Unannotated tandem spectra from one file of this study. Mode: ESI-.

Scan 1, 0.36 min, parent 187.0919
61.021:64 74.024:100 92.035:34 105.038:43 119.017:47 187.092:86

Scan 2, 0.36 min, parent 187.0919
61.021:66 74.024:100 105.038:37 119.017:61 187.092:65

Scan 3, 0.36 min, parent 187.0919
61.021:79 74.024:100 187.092:90

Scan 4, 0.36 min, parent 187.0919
74.024:99 187.092:100

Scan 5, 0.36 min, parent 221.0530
186.089:7 187.092:100 221.053:17

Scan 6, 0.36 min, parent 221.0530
80.965:61 202.079:100

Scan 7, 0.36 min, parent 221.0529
80.965:68 92.035:53 202.079:78 221.053:100

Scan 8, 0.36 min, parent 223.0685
187.092:57 202.079:37 223.070:100

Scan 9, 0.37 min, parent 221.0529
92.035:37 185.076:41 202.079:53 221.053:100

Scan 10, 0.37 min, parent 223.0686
187.092:46 202.079:20 223.069:100

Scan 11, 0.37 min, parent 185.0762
61.021:100 74.024:48 92.035:76 105.038:21 123.048:24

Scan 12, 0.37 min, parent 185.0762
61.021:100 92.035:77

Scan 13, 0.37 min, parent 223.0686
187.092:61 202.079:100

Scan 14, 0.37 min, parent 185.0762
185.076:100

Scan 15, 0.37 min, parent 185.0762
61.021:100 92.035:88

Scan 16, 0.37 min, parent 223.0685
185.076:12 186.089:7 187.092:100 221.053:17 223.069:42

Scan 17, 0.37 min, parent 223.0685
187.092:98 202.079:100 223.069:48

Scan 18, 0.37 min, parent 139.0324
95.016:6 111.024:19 139.032:100

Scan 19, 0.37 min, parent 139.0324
95.016:16 111.024:20 139.032:100

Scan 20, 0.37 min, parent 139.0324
95.017:53 111.025:21 139.032:100

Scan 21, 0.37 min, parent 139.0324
95.017:63 111.025:20 139.033:100

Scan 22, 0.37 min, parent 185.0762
61.021:100 74.024:49 92.034:76 105.038:22 123.048:24

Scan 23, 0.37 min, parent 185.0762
61.021:100 92.034:82

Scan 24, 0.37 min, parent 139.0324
95.016:1 111.024:3 139.033:100

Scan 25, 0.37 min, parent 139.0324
95.016:4 111.024:4 139.033:100

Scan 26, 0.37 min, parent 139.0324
95.017:13 111.025:3 139.033:100

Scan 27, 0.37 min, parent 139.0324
95.017:21 139.033:100

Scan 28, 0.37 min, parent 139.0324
95.017:14 139.033:100

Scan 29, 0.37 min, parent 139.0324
95.016:1 111.024:3 139.032:100

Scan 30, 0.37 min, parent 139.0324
95.017:5 111.024:3 139.033:100

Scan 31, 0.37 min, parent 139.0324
95.017:15 139.033:100

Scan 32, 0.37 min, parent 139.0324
95.017:20 139.033:100

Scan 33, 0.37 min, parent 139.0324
95.017:14 139.033:100

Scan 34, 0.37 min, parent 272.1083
61.021:46 92.035:19 102.047:26 105.038:41 123.049:100 202.079:35 226.103:17

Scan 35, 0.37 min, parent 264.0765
202.079:47 264.077:100

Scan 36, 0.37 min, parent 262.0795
123.049:15 202.079:37 262.080:100

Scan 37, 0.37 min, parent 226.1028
61.021:100 74.024:17 102.047:24 105.038:16 159.022:26 202.079:24

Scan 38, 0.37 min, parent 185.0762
61.021:100 74.024:48 92.035:78 105.038:22 123.048:22

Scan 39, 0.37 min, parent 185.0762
61.021:100 92.035:86

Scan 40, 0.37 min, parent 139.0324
139.032:100

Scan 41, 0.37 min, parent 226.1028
139.032:100 140.036:5 182.075:10 185.076:25 226.103:22

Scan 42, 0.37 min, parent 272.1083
123.048:100

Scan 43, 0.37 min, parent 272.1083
61.021:100 102.047:41 105.038:36 123.048:58 139.019:26 140.023:22 202.079:40

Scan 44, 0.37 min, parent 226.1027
61.021:100 102.047:34 105.038:47 123.049:66 202.079:43

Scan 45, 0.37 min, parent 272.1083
61.021:44 92.034:19 96.960:11 102.047:21 105.038:36 123.049:100 202.079:22 226.103:17

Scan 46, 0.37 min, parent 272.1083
123.049:100

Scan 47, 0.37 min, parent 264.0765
202.079:49 264.077:100

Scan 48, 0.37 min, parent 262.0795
123.048:17 202.079:31 262.079:100

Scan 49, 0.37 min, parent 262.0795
262.080:100

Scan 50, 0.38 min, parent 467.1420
112.986:100 202.079:11

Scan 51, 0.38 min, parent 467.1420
139.032:46 185.076:13 226.103:10 262.079:22 264.077:7 272.108:20 289.098:14 353.149:10 389.126:20 391.122:7 398.151:13 399.155:100 416.145:13 467.142:27

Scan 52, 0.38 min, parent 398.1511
139.032:100 140.036:6 226.103:23 261.076:3 262.079:47 264.077:16 272.108:44 289.098:31 353.149:22 388.122:6 389.126:43 391.122:15 398.151:28

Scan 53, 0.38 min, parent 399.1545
61.021:57 353.149:100

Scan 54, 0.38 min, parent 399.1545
61.021:57 353.149:100

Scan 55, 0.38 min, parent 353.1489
163.986:100 164.984:8 226.103:18 262.079:38 264.077:13 272.108:36 289.098:25 353.149:18

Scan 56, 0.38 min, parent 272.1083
123.048:100

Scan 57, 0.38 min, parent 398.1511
352.146:100 353.149:62

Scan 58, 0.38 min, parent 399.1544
353.149:100 399.155:22

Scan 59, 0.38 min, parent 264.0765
139.032:40 208.065:100 209.068:6 210.061:4 261.076:4 262.079:62 264.076:19

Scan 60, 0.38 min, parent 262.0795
139.032:40 185.076:11 208.065:100 209.068:6 210.061:4 226.103:8 262.079:62

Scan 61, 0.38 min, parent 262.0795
61.021:20 123.048:20 202.079:100 203.083:15 262.080:21

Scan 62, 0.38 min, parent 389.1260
139.032:37 208.065:92 209.068:6 210.061:4 226.103:7 261.076:3 262.079:57 264.076:17 272.108:14 341.109:30 342.112:4 353.149:6 377.085:100 378.089:15 379.082:32 380.085:4 387.114:92 389.126:36

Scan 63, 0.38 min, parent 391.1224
387.114:100 388.118:18 389.126:44 391.123:15

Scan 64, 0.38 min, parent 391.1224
202.079:100 391.123:76

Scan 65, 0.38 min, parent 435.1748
435.175:100

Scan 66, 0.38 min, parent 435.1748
79.957:17 92.928:13 202.079:7 208.065:100

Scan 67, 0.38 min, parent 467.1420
112.986:100 202.079:7 421.137:5

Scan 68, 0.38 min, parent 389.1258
202.079:8 353.149:12 389.126:100

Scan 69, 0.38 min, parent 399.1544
61.021:10 74.024:6 92.035:14 105.038:6 118.041:4 123.049:6 185.076:9 353.149:100 399.155:22

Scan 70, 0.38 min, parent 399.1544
353.149:100 399.154:22

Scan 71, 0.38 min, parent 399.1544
353.149:100 399.155:23

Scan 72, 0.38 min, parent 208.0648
79.957:6 208.065:100

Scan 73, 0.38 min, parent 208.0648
208.065:100

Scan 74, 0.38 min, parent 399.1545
61.021:9 74.024:7 92.035:14 105.038:6 118.041:4 123.048:7 185.076:8 202.079:7 353.149:100 399.155:21
